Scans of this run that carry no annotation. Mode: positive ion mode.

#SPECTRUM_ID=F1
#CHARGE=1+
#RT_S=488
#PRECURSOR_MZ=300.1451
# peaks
(76.0072,77) (77.0387,44) (77.0574,53) (80.0470,48) (93.0573,239) (106.0636,999)
(106.1339,25) (112.0079,45) (127.0328,28) (137.0036,47) (204.1876,41) (212.0752,152)
(212.1181,34) (228.0985,46) (236.0842,84) (236.1363,25) (265.2555,56) (300.1461,130)
$$$$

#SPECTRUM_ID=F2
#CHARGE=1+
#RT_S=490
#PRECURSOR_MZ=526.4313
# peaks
(57.9014,137) (69.9769,219) (89.0587,999) (117.9229,173) (133.0783,390) (184.9006,274)
(220.9777,170) (263.9370,166) (268.1703,283) (278.1781,137) (323.1046,192) (423.2899,166)
(454.1085,246) (460.3851,139) (472.0040,366) (481.7392,165)
$$$$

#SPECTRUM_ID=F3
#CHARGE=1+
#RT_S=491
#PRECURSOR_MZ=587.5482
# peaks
(47.9146,53) (80.0970,45) (80.9543,59) (85.1110,39) (100.9211,38) (114.1441,30)
(209.7862,37) (214.2736,31) (259.7453,34) (269.0025,47) (322.3513,34) (407.3238,30)
(415.0813,38) (415.9594,30) (524.8466,38) (559.3465,38) (560.0259,30) (587.5432,999)
$$$$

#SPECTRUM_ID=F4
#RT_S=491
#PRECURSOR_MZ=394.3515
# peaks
(45.0321,134) (65.9572,67) (83.9513,80) (88.0802,67) (89.0609,999) (135.0138,101)
(158.1027,59) (169.9000,59) (171.0813,557) (181.0837,83) (217.1672,67) (268.1627,78)
(288.8630,69) (302.2634,59) (334.3414,78) (349.2058,392) (349.2520,113) (373.7152,62)
$$$$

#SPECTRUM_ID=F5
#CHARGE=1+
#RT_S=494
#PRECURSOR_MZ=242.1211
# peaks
(47.9265,52) (77.0376,663) (77.0674,170) (78.9863,83) (79.0507,239) (97.0069,59)
(106.0650,999) (106.1389,38) (115.0558,60) (128.0639,44) (177.9684,52) (191.0512,75)
(229.8496,66) (230.0761,45)
$$$$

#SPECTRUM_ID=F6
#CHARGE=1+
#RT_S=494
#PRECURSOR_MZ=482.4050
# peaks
(45.0373,999) (89.0594,170) (125.1426,42) (140.0115,50) (227.8250,36) (312.0619,44)
(314.0848,52) (315.6621,36) (324.2723,57) (348.3703,49) (363.7825,49) (373.2655,36)
(383.8975,72) (386.2041,43) (399.1574,226) (402.8054,301) (423.4787,42) (479.7390,45)
$$$$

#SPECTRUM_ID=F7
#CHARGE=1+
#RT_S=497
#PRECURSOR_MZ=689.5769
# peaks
(119.8788,34) (125.8645,130) (126.0961,34) (150.1743,40) (178.1257,202) (228.1288,34)
(284.0141,117) (383.2651,47) (415.7944,108) (439.3718,52) (461.3564,245) (580.4758,40)
(585.9560,39) (603.8317,34) (621.5794,82) (654.4792,45) (670.9562,61) (689.5737,999)
$$$$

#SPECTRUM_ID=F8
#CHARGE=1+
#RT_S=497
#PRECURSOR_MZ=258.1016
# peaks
(61.9027,573) (61.9264,108) (93.0563,582) (106.0636,999) (106.9403,52) (133.0107,546)
(133.0452,94) (140.0253,73) (151.9463,229) (163.0241,53) (234.7554,217)
$$$$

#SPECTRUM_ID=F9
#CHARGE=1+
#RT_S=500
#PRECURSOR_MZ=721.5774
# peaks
(54.0680,56) (109.9006,20) (119.0874,16) (194.8405,20) (223.9315,18) (259.9996,18)
(317.7986,15) (347.2869,187) (387.3656,40) (397.2762,528) (397.4375,15) (398.2851,33)
(430.2789,19) (486.6934,15) (506.4040,15) (540.4089,19) (577.9151,16) (721.5829,999)
$$$$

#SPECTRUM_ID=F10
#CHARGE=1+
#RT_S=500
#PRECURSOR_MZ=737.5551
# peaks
(103.0322,69) (120.9501,69) (156.8511,74) (232.1237,72) (236.0035,69) (363.6948,69)
(373.4207,78) (413.2623,254) (428.9328,99) (441.2061,124) (480.7559,78) (489.3071,121)
(596.4293,70) (602.3506,98) (680.7616,170) (715.2164,108) (727.5336,99) (737.5645,999)
$$$$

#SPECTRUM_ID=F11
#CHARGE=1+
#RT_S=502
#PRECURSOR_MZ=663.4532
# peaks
(54.0175,129) (82.9807,318) (151.0612,204) (199.1449,110) (217.0372,419) (234.2948,130)
(244.9362,130) (383.1581,126) (439.2171,196) (495.2626,999) (498.3701,159) (531.3007,89)
(551.9631,154) (580.5318,110) (601.5471,129) (607.3826,314) (660.8126,109) (663.4513,543)
$$$$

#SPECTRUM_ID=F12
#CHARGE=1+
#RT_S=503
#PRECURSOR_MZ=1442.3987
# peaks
(161.8073,160) (221.0781,316) (261.8294,201) (281.0478,724) (328.2158,114) (355.0706,740)
(371.0979,999) (371.2581,135) (429.0934,718) (429.1602,113) (445.1136,624) (503.1097,147)
(520.4865,119) (567.8008,165) (841.8066,173) (989.0106,152) (997.2714,157) (1185.2880,182)
$$$$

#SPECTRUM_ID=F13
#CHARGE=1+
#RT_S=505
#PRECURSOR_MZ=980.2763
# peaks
(73.0468,85) (221.0802,604) (221.1163,75) (281.0540,673) (281.1045,72) (281.8893,126)
(295.1000,206) (341.0253,170) (355.0667,912) (415.0343,280) (429.0870,999) (429.9135,114)
(431.7690,124) (489.0350,116) (498.9866,97) (503.0887,277) (963.2664,165) (980.2799,109)
$$$$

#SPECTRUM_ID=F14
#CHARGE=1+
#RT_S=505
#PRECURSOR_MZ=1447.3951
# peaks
(221.0861,671) (297.0851,990) (326.0180,389) (356.0728,548) (357.0797,319) (359.0565,273)
(371.1047,955) (372.0822,313) (373.0865,656) (374.1003,339) (375.0995,310) (430.0930,440)
(431.0871,999) (447.1057,452) (503.1194,499) (520.1237,442) (596.8934,285) (1174.4384,292)
$$$$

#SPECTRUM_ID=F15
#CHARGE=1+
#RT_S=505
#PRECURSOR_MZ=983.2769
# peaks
(147.0648,611) (148.0630,325) (207.0294,489) (208.0326,322) (221.0833,695) (222.0730,638)
(281.0530,980) (282.0546,712) (296.1074,435) (341.0157,999) (355.0621,834) (429.0850,739)
(430.0923,292) (432.0764,322) (504.0984,675) (506.0872,293) (938.7253,302) (983.2740,340)
$$$$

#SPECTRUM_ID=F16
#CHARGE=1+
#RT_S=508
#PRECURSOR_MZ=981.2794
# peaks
(74.0585,109) (147.1596,84) (208.0373,84) (221.0800,825) (266.9979,273) (281.0496,999)
(282.0549,308) (283.9799,107) (341.0355,132) (355.0577,407) (415.0313,212) (416.0288,189)
(429.0915,755) (430.0984,168) (503.1142,281) (504.1108,288) (759.5305,100) (981.2688,176)
$$$$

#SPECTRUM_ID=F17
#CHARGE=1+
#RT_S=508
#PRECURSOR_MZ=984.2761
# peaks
(64.0255,353) (222.0857,676) (224.0867,719) (299.0720,249) (355.0623,605) (401.9972,369)
(403.0345,204) (505.0875,275) (532.3828,179) (539.0680,201) (560.9094,190) (638.1970,275)
(687.5484,999) (761.5745,247) (843.4777,169) (947.5988,597) (947.9843,224) (984.2689,241)
$$$$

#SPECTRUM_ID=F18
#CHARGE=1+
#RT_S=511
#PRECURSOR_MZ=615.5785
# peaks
(45.0316,258) (45.0617,22) (73.0630,253) (89.0569,128) (112.1336,85) (133.0819,298)
(148.8255,26) (210.1837,25) (226.9526,247) (226.9932,56) (230.7779,26) (249.2714,32)
(267.2977,24) (317.6968,22) (416.2661,137) (473.6913,32) (496.3872,70) (615.5713,999)
$$$$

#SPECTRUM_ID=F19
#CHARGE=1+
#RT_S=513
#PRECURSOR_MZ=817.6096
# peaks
(69.0649,137) (100.0224,31) (192.9837,47) (218.2600,31) (235.9497,32) (258.8914,195)
(269.9240,32) (324.9238,40) (413.2221,86) (449.5415,36) (463.3881,49) (539.6746,32)
(592.1453,31) (612.8705,40) (706.9246,34) (761.8116,40) (775.3071,82) (817.6140,999)
$$$$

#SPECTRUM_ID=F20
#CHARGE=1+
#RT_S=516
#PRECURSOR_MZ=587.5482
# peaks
(88.9337,21) (119.8598,21) (130.1034,24) (144.9826,25) (183.0697,43) (214.0212,25)
(270.1603,29) (302.8517,25) (319.8602,25) (338.1428,26) (344.1619,31) (386.0464,21)
(447.0390,23) (464.0522,29) (477.3865,50) (480.8945,26) (514.5805,22) (587.5439,999)
$$$$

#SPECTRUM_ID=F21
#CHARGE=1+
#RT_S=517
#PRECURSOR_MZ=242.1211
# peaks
(44.0469,60) (72.0593,100) (74.0516,45) (77.0017,141) (77.1025,40) (77.8701,128)
(93.0585,176) (93.0817,57) (106.0640,999) (107.0732,309) (114.9184,45) (134.8334,40)
(160.0390,492) (202.0994,45) (219.8671,40)
$$$$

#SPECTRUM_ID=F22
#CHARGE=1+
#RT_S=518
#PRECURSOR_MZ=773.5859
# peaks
(141.0669,233) (162.8831,264) (201.8872,181) (201.9828,220) (209.7789,555) (280.0862,236)
(318.2186,181) (348.9189,275) (357.3744,254) (358.9167,390) (412.7904,206) (419.4689,468)
(436.0689,275) (500.7758,999) (508.3189,181) (577.2565,207) (762.8823,444) (773.5855,447)
$$$$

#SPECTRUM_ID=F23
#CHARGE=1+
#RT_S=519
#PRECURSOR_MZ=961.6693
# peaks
(189.0268,355) (290.3511,245) (350.7207,247) (351.7985,462) (389.1219,975) (400.8460,220)
(404.9851,999) (424.6977,283) (536.3056,218) (573.0638,352) (575.6154,219) (579.2316,270)
(617.6579,297) (647.1230,217) (792.7997,372) (868.5655,217) (925.8896,228) (955.3209,760)
$$$$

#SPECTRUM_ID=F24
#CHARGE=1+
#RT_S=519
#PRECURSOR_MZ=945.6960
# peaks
(52.0186,24) (94.0132,69) (282.0233,37) (302.8243,26) (345.1068,76) (365.6808,27)
(420.8678,32) (438.3311,27) (477.3751,29) (505.5248,27) (626.6338,26) (643.4725,226)
(643.5500,24) (672.4672,27) (686.7248,26) (690.6591,24) (921.6430,100) (945.6994,999)
$$$$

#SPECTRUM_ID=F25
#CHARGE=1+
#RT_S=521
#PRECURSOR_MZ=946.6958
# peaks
(65.9897,31) (204.8882,60) (216.7524,105) (280.8578,31) (307.2686,22) (347.2347,22)
(496.7686,25) (546.4881,22) (568.7575,50) (621.4725,112) (621.5094,84) (643.4573,183)
(643.6207,37) (720.4394,22) (862.5839,37) (882.4352,56) (899.6840,28) (946.6986,999)
$$$$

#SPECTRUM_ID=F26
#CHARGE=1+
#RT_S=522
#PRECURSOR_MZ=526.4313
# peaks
(80.9527,194) (107.8925,162) (133.0850,999) (163.8389,61) (182.1059,53) (212.8714,81)
(252.8206,61) (258.2305,54) (283.0464,353) (332.1393,61) (346.9138,50) (404.2575,51)
(412.4986,94) (427.7331,50) (436.1992,245) (464.8820,111) (504.1061,51) (504.1706,71)
$$$$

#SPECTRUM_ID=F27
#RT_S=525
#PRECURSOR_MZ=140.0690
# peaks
(40.8340,200) (41.4160,272) (44.2940,192) (44.5064,220) (45.6906,292) (47.5379,179)
(49.5456,181) (50.0370,926) (55.1979,999) (64.8331,174) (67.9350,252) (76.5342,177)
(89.3786,195) (98.2727,222) (110.7092,220) (121.7601,268) (128.5582,177) (137.8250,634)
$$$$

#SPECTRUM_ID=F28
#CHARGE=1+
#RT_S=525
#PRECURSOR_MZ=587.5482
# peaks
(64.0124,84) (123.0761,133) (139.9505,39) (168.0493,45) (192.8339,39) (227.2359,40)
(232.2683,39) (265.7881,50) (318.1675,39) (318.6618,102) (349.2393,39) (429.3857,40)
(435.2138,62) (459.1652,73) (496.1416,39) (497.1785,62) (550.9822,56) (587.5448,999)
$$$$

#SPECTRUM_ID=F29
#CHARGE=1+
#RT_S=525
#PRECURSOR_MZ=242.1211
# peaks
(47.9866,109) (54.0392,268) (85.0658,48) (93.0548,442) (106.0669,999) (107.0252,58)
(148.1817,48) (150.0391,330) (166.0326,182) (167.8171,105) (195.8124,37) (206.0699,31)
(225.9980,31)
$$$$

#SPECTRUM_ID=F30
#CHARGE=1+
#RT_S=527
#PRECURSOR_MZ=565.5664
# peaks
(80.9526,119) (97.8915,76) (106.8867,76) (209.0920,76) (282.2677,791) (299.2913,155)
(309.3185,643) (310.3194,273) (310.7382,412) (327.3389,999) (328.8391,141) (345.0198,93)
(401.3523,77) (447.2925,79) (489.1935,90) (508.5393,87) (515.9462,81) (519.9235,87)
$$$$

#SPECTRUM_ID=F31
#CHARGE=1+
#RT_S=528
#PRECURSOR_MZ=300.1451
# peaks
(48.0502,64) (57.0704,58) (66.0513,35) (79.0561,151) (93.0581,59) (106.0641,999)
(107.0686,92) (137.1231,76) (149.8714,21) (179.0735,29) (183.9105,19) (215.1317,21)
(238.9962,31) (243.2233,24) (261.9995,21) (264.7301,19) (282.1293,32) (287.9713,44)
$$$$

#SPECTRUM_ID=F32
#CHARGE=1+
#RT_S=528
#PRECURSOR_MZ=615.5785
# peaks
(133.0792,659) (221.8887,271) (221.9426,195) (222.2735,181) (226.9472,999) (236.1094,168)
(263.2841,192) (274.8825,287) (288.3380,219) (328.3917,195) (372.2563,168) (445.1885,250)
(456.6555,168) (519.1728,359) (525.8728,313) (553.3041,168) (560.3906,512) (564.8347,287)
$$$$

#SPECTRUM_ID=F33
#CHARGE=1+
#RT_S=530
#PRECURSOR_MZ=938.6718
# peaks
(156.0019,67) (219.0164,92) (420.7646,77) (455.8272,71) (490.7129,112) (494.2246,125)
(544.7845,93) (561.4814,67) (625.3190,77) (667.1628,67) (668.3985,127) (747.4413,368)
(748.2214,193) (803.2463,128) (804.1455,151) (914.3886,75) (918.8987,97) (938.6633,999)
$$$$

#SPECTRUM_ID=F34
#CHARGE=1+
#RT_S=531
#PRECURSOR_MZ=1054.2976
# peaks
(200.9575,85) (221.0785,266) (250.9619,123) (281.0501,999) (295.1006,464) (341.0301,287)
(355.0676,972) (356.0676,88) (411.1412,75) (415.0211,131) (429.0952,474) (503.1129,240)
(577.1296,213) (632.6572,119) (726.1560,79) (796.3768,132) (902.5067,260) (1054.2968,319)
$$$$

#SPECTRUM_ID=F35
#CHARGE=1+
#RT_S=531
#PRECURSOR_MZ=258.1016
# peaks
(45.0309,263) (64.0027,89) (67.0412,149) (84.9315,70) (93.0578,999) (93.0909,104)
(106.0621,117) (133.0120,116) (157.1303,30) (160.8822,52) (173.0218,41) (210.1400,30)
(240.0828,38) (241.2039,36)
$$$$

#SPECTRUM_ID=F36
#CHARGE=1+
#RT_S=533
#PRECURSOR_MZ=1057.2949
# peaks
(147.0628,442) (216.9155,214) (221.0813,971) (281.0480,637) (283.0551,390) (296.1057,195)
(297.0931,286) (341.0133,999) (343.0110,192) (355.0698,535) (356.0694,432) (357.0541,277)
(415.0322,291) (429.1020,286) (431.0859,362) (503.1083,523) (504.1065,216) (505.0993,225)
$$$$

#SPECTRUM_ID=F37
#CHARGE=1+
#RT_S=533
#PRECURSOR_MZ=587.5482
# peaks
(75.9319,30) (235.9462,62) (245.0362,31) (264.7585,27) (303.6783,66) (325.7530,30)
(346.9543,27) (375.1344,28) (383.9190,33) (400.1218,26) (410.4015,30) (422.0378,26)
(465.0056,30) (469.3518,91) (587.5515,999)
$$$$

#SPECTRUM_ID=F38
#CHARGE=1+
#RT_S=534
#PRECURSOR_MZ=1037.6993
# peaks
(52.9910,87) (212.0259,66) (213.0447,55) (226.7426,52) (315.9183,53) (317.8113,117)
(349.8623,42) (364.7255,52) (405.8412,47) (413.9401,128) (446.0935,46) (464.9810,47)
(467.9335,43) (641.7748,90) (659.8685,52) (731.0084,42) (990.6371,94) (1037.6934,999)
$$$$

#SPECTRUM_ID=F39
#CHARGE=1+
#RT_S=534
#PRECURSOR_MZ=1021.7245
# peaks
(113.9907,114) (118.9684,66) (225.2272,128) (271.1621,74) (326.2407,82) (342.3141,158)
(459.7810,65) (464.9275,165) (466.1336,73) (533.8065,75) (579.9344,93) (591.1258,65)
(693.4861,266) (698.5711,110) (764.7978,203) (970.0998,163) (999.8788,156) (1021.7142,999)
$$$$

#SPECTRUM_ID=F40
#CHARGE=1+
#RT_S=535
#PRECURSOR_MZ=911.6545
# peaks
(117.8759,323) (135.9900,548) (177.0922,999) (185.9592,191) (319.3565,184) (404.0958,258)
(460.0563,297) (465.1409,490) (583.7493,517) (600.5024,856) (603.2670,566) (615.8179,234)
(745.3660,231) (789.4313,400) (834.1837,364) (849.7728,232) (854.1874,206) (866.3511,257)
$$$$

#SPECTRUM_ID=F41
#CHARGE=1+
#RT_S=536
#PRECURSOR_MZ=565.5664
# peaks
(57.9760,95) (87.9129,128) (121.0757,198) (160.0749,627) (177.1953,106) (281.2917,999)
(281.3500,117) (282.2665,485) (299.3054,340) (309.3287,958) (310.3070,436) (311.3112,175)
(333.9421,106) (388.1371,96) (426.3618,118) (485.3575,349) (510.3216,115) (527.5868,138)
$$$$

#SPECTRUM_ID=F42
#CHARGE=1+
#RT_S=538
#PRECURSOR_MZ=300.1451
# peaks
(59.0435,97) (80.0557,223) (93.0597,618) (93.1071,102) (104.0540,85) (106.0648,863)
(130.0215,52) (137.0116,309) (152.1420,88) (214.9740,55) (279.3482,53) (282.1268,303)
(287.2761,53) (300.1414,999)
$$$$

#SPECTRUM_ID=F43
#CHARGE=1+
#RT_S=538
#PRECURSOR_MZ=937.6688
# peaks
(46.9099,48) (54.9073,56) (109.0590,56) (129.8705,90) (229.8868,44) (309.8118,91)
(317.1235,49) (391.0059,49) (417.4331,63) (418.8230,48) (478.9842,484) (549.9727,344)
(558.6333,195) (598.3256,44) (643.6747,150) (716.6335,43) (896.0884,48) (937.6759,999)
$$$$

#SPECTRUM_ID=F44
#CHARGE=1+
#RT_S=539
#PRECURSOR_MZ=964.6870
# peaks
(74.9492,28) (178.1675,120) (220.0035,39) (260.1353,41) (308.2560,43) (371.9794,28)
(524.0181,32) (526.6656,49) (585.4561,30) (662.4586,50) (679.6646,56) (760.6125,37)
(760.8140,107) (855.8350,28) (858.8511,35) (887.8029,50) (949.7917,65) (964.6893,999)
$$$$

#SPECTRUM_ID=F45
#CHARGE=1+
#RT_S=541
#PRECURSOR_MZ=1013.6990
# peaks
(140.0665,22) (218.8743,11) (356.8079,11) (442.2640,9) (459.1297,8) (521.8107,8)
(770.8221,30) (803.3369,28) (808.3451,13) (808.6922,47) (836.7507,9) (931.5578,20)
(932.0153,9) (977.7885,8) (988.4691,10) (1005.7173,25) (1007.3340,9) (1013.6911,999)
$$$$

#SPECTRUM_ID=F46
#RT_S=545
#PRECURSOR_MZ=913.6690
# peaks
(41.9240,67) (81.0045,40) (158.8994,39) (267.2511,39) (341.3213,47) (365.4388,39)
(447.9626,40) (489.4497,90) (514.4009,49) (514.8228,65) (522.6229,68) (526.2287,64)
(547.2957,88) (707.5508,49) (707.6236,49) (718.1578,107) (894.7423,70) (913.6754,999)
$$$$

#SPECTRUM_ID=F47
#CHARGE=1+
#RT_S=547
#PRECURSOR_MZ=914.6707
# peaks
(291.1635,53) (325.2968,24) (331.9307,71) (474.3961,33) (496.7954,43) (526.5228,54)
(592.4274,126) (613.1547,22) (674.5563,29) (707.7302,35) (726.0157,24) (731.5359,21)
(735.8140,48) (744.4563,30) (775.7186,39) (790.3902,43) (908.3632,79) (914.6722,999)
$$$$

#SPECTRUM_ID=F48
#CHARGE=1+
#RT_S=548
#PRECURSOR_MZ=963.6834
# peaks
(62.0421,23) (88.9322,35) (193.9135,32) (282.0557,116) (344.6544,31) (344.9157,28)
(411.6628,30) (425.3009,28) (439.6725,27) (507.1756,47) (521.6532,43) (533.5274,26)
(584.6006,27) (592.6543,50) (709.0119,89) (773.9042,116) (848.3703,28) (963.6783,999)
$$$$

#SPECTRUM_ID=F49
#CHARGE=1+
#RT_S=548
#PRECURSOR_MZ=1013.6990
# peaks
(176.0935,57) (193.0808,61) (267.8534,105) (289.8320,54) (329.9139,55) (360.3175,54)
(366.8963,103) (397.4847,64) (551.3344,64) (588.5167,68) (653.6340,102) (681.8413,61)
(689.4518,95) (760.8605,61) (809.5925,75) (939.7996,54) (984.9134,88) (1013.7095,999)
$$$$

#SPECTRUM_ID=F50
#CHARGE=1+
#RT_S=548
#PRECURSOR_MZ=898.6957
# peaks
(83.9460,22) (89.8679,31) (140.1472,31) (155.1130,25) (269.0591,27) (276.2362,28)
(339.7188,35) (373.0764,22) (411.1841,23) (430.9700,21) (486.7250,41) (574.7581,106)
(676.5421,25) (694.6920,39) (700.0735,88) (826.3175,50) (836.9344,22) (898.6998,999)
$$$$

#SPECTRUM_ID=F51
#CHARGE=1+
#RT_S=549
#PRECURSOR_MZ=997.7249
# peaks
(85.0185,110) (85.0919,61) (142.0178,76) (151.1181,55) (205.2389,61) (211.8313,92)
(281.0426,65) (299.1535,116) (330.8567,139) (359.8377,153) (560.6646,61) (600.7281,261)
(605.6255,68) (676.8943,173) (802.3848,61) (822.2589,61) (932.4713,76) (997.7138,999)
$$$$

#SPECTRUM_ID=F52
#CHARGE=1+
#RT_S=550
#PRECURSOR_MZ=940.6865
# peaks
(216.9133,31) (217.1418,16) (270.1660,36) (272.8367,107) (278.0163,15) (281.1858,15)
(312.2924,35) (315.0401,15) (328.9957,15) (407.0689,17) (470.5567,20) (501.0158,15)
(597.0763,15) (628.9082,16) (629.5422,28) (676.6922,25) (931.2588,51) (940.6798,999)
$$$$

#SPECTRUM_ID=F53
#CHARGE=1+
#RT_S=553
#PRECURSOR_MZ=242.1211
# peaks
(67.0437,280) (75.9906,98) (93.0536,144) (95.9678,253) (106.0641,999) (107.0740,111)
(231.8306,48) (237.7998,151) (238.7647,90)
$$$$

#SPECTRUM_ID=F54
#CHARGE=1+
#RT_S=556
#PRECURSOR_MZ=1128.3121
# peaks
(147.0644,106) (207.0274,278) (221.0839,462) (281.0428,546) (295.1034,116) (341.0129,123)
(355.0730,999) (356.0556,104) (369.1065,44) (400.9895,118) (415.0449,70) (429.0818,734)
(503.1011,161) (577.1406,85) (637.2396,48) (770.2694,43) (1111.2903,46) (1128.3236,487)
$$$$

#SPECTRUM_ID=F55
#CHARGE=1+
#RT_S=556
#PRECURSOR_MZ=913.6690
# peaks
(81.0921,34) (86.9996,38) (88.9101,44) (95.8675,54) (122.9801,34) (192.0369,31)
(250.7701,30) (258.8940,38) (483.1937,36) (493.5392,81) (505.2963,104) (601.5037,46)
(610.7092,57) (617.5865,38) (657.5736,43) (725.2734,31) (897.2224,34) (913.6613,999)
$$$$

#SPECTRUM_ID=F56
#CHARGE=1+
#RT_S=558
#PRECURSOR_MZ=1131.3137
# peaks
(147.0659,576) (208.0310,255) (221.0818,566) (223.0791,443) (281.0471,999) (295.1007,421)
(341.0136,364) (343.0083,335) (355.0706,589) (357.0678,892) (358.0561,229) (429.0866,584)
(430.0844,399) (431.0785,670) (445.0961,259) (503.1118,264) (577.1260,270) (1131.3215,792)
$$$$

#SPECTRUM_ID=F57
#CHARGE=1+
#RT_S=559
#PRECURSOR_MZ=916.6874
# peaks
(87.0282,31) (175.1815,12) (240.7916,12) (289.7751,26) (402.3768,15) (408.1702,10)
(517.5159,10) (603.7753,9) (654.9492,9) (679.9679,9) (682.5770,9) (702.4380,9)
(708.7180,36) (729.8077,10) (840.0765,13) (859.9046,10) (907.2133,11) (916.6840,999)
$$$$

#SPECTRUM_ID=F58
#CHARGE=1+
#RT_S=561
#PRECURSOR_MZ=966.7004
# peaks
(88.0728,16) (240.2175,28) (321.9416,5) (341.3323,7) (347.0176,5) (463.7057,7)
(506.6948,5) (518.8252,14) (573.3160,6) (606.5002,23) (776.3564,5) (779.6874,6)
(853.4782,16) (957.2430,10) (966.7025,999)
$$$$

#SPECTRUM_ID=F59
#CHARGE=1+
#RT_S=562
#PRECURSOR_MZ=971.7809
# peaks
(45.0471,999) (112.9477,48) (161.1283,39) (199.1498,58) (207.9304,16) (287.2234,126)
(335.2639,27) (369.7558,21) (480.4032,39) (594.6221,18) (597.3705,18) (650.5263,22)
(650.6345,23) (650.6920,20) (665.1758,18) (671.4377,17) (698.1611,48) (743.4532,37)
$$$$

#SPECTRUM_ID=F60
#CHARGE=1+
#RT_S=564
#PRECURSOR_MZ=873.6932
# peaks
(89.9662,44) (114.9433,64) (221.7700,50) (242.2220,38) (274.8311,44) (287.1270,46)
(343.1792,26) (434.7842,57) (509.4379,40) (521.2446,30) (532.4805,38) (533.9770,49)
(536.6879,26) (593.4284,63) (645.8084,26) (673.3784,35) (701.9752,52) (873.6840,999)
$$$$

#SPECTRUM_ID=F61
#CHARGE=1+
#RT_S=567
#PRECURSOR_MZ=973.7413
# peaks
(45.0443,999) (95.0832,646) (120.0863,232) (155.0915,221) (159.1284,146) (160.0662,140)
(187.1452,928) (269.1044,242) (280.6962,223) (335.0433,134) (351.2133,173) (532.2518,306)
(621.8763,274) (645.4863,404) (681.5134,424) (717.4348,858) (915.7012,151) (956.4432,129)
$$$$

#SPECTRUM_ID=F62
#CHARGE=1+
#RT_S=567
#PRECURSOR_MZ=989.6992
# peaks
(60.0629,39) (149.0289,25) (172.7959,28) (184.0972,19) (202.1896,23) (305.2880,23)
(333.9245,19) (469.9613,21) (553.9305,25) (553.9760,22) (662.5317,38) (668.3758,22)
(712.8608,36) (728.8984,23) (753.9376,21) (773.8622,26) (847.7201,19) (989.6967,999)
$$$$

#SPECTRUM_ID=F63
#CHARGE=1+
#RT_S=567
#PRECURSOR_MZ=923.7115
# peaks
(99.8758,51) (256.1376,21) (268.2307,29) (334.8773,24) (351.2477,33) (353.6654,27)
(414.3620,37) (429.0733,25) (468.0829,33) (470.7420,40) (477.3507,51) (545.0405,55)
(573.4828,108) (624.5109,28) (626.5338,73) (790.8903,21) (920.7684,32) (923.7024,999)
$$$$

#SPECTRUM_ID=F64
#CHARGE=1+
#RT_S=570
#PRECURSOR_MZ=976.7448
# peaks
(86.0963,483) (172.8109,36) (216.9188,361) (216.9893,32) (232.9077,36) (284.0333,39)
(303.2815,72) (428.3807,39) (462.5317,32) (537.7127,41) (576.0203,49) (616.5554,40)
(625.6636,40) (647.0887,32) (666.5576,79) (687.1315,32) (888.7005,32) (976.7397,999)
$$$$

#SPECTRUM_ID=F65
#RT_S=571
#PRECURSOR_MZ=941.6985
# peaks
(44.9520,14) (84.0094,8) (166.0216,8) (331.7305,26) (337.8704,16) (363.3446,9)
(371.3171,20) (395.4707,8) (467.6966,13) (515.9903,9) (563.3339,8) (586.1924,9)
(600.1309,14) (630.9623,9) (693.4600,10) (696.6652,8) (937.3708,9) (941.6923,999)
$$$$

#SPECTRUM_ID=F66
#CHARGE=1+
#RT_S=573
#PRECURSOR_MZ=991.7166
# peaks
(57.0066,44) (57.0263,29) (76.8868,33) (82.9727,47) (86.0965,29) (148.0278,36)
(182.0216,48) (208.7778,52) (365.2964,29) (371.0884,50) (389.4709,31) (529.5035,27)
(704.9687,37) (711.4959,55) (738.7482,41) (758.3291,37) (894.5587,34) (991.7190,999)
$$$$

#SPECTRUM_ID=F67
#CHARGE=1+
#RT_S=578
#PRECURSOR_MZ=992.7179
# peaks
(49.9149,11) (51.0043,11) (89.0691,37) (140.0718,85) (146.1535,11) (225.8939,17)
(297.8355,13) (371.1815,22) (511.8336,28) (614.6004,20) (620.4297,27) (713.4257,34)
(829.9847,16) (892.3759,48) (902.6143,11) (927.2335,18) (991.0428,21) (992.7127,999)
$$$$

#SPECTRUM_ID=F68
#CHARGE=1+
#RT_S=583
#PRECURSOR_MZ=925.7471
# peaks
(45.0459,999) (46.0693,72) (57.0733,44) (79.0515,54) (83.1010,47) (99.0814,46)
(207.0539,25) (351.2280,29) (437.7150,33) (597.4738,105) (621.4869,44) (669.4739,110)
(686.6791,33) (795.6943,25) (920.8337,33) (921.3187,39)
$$$$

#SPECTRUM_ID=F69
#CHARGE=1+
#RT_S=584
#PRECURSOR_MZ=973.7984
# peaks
(45.0465,999) (165.1567,762) (215.1758,190) (245.2240,300) (263.1775,335) (288.2303,226)
(324.7521,170) (336.3381,203) (337.2663,525) (363.2418,290) (395.3155,229) (407.7606,693)
(600.5034,420) (640.4136,287) (675.5123,372) (676.5020,839) (955.7793,537) (955.8546,165)
$$$$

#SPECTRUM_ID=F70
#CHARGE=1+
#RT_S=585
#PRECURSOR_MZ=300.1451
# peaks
(92.0443,223) (93.0610,999) (106.0668,963) (114.9863,39) (150.0349,151) (168.0517,141)
(252.1024,37) (282.1226,90) (282.9436,77) (300.1413,126)
$$$$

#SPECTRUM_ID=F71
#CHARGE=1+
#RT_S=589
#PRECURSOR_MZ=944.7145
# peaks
(226.9576,169) (235.1155,92) (339.9419,47) (351.2498,56) (380.0242,52) (418.6679,99)
(434.1604,75) (538.5696,78) (543.6859,47) (564.9033,93) (607.4370,43) (760.4927,221)
(762.0025,112) (786.5839,61) (855.3297,42) (940.3649,75) (942.7509,107) (944.7178,999)
$$$$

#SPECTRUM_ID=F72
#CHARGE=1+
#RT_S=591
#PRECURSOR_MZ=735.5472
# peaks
(93.0536,142) (105.8734,156) (121.1269,129) (148.1360,243) (227.7374,159) (241.1353,419)
(243.8327,128) (245.0096,186) (336.8295,999) (358.3901,241) (433.3887,908) (487.7162,160)
(522.2440,227) (587.7936,159) (627.5184,185) (677.8801,680) (677.9606,170) (735.5389,435)
$$$$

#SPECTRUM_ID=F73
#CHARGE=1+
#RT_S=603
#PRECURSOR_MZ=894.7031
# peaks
(101.9563,7) (269.9775,6) (338.3629,10) (351.4321,6) (415.2450,13) (415.2879,8)
(487.0733,6) (492.2210,7) (621.4687,12) (626.8150,6) (698.6366,5) (802.2560,8)
(832.5394,9) (860.5944,6) (873.3466,5) (886.2565,6) (886.5540,8) (894.7023,999)
$$$$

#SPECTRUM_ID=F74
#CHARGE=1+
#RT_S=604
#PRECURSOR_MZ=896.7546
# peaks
(40.9618,204) (95.0870,331) (265.1889,200) (267.2150,230) (287.2311,260) (293.2357,115)
(295.2434,136) (313.2629,126) (329.2867,235) (549.4737,585) (575.5080,999) (577.5266,305)
(597.4600,181) (599.5026,794) (601.4981,247) (623.5165,246) (813.7003,142) (861.7201,122)
$$$$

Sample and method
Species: Mus musculus
Study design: Plasma from NOD mice that progressed to type 1 diabetes or stayed non-diabetic was profiled by metabolomics and lipidomics to find biomarkers of beta-cell destruction and disease progression.
Preparation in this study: Plasma lipidomics by CSH column LC-QTOF (Agilent 6530B), positive mode, MS/MS of pooled samples.
Sample: material: plasma; strain: NOD; method: CSH lipidomics, positive mode, MS/MS, Agilent 6530B QTOF; health: non-diabetic
Data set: Metabolomics Workbench ST000075 - GNPS - Combined Metabolomics and Lipidomics of Type 1 Diabetes (QTOF)
Accession: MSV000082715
